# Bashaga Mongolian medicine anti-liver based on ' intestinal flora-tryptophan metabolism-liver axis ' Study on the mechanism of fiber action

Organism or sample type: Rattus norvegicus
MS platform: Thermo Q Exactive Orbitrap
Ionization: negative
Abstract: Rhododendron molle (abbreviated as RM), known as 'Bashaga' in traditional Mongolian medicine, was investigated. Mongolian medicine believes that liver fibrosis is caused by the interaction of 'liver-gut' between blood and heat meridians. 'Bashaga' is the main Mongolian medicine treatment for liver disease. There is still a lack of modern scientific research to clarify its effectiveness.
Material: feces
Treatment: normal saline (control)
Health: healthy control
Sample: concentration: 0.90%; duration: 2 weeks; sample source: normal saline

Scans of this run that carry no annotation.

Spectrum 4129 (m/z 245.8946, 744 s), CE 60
- 91.920 (2)
- 61.987 (100)

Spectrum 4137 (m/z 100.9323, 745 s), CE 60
- 100.960 (7)
- 100.932 (8)
- 100.925 (9)
- 99.924 (100)

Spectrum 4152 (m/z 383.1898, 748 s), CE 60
- 295.769 (6)
- 235.210 (7)
- 116.927 (100)
- 115.919 (9)
- 99.924 (85)
- 93.083 (6)
- 85.925 (5)
- 52.047 (5)

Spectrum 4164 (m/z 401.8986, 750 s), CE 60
- 61.987 (100)

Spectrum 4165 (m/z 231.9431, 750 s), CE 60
- 61.987 (100)

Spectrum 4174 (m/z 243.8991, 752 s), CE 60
- 89.924 (3)
- 61.987 (100)

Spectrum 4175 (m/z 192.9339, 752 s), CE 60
- 109.933 (49)
- 99.924 (87)
- 65.997 (100)
- 65.013 (41)

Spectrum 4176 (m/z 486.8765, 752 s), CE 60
- 223.743 (100)
- 154.950 (99)
- 81.060 (90)
- 71.092 (85)

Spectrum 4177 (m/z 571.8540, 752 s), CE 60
- 478.316 (100)
- 386.001 (90)
- 289.253 (88)
- 273.711 (90)
- 100.957 (78)

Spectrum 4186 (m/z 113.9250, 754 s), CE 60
- 113.925 (23)
- 97.930 (100)

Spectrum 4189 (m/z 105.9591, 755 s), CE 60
- 105.959 (100)
- 92.343 (3)
- 67.344 (3)
- 65.013 (5)
- 56.930 (2)
- 50.781 (2)

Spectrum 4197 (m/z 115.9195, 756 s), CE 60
- 115.919 (13)
- 100.925 (8)
- 99.924 (100)
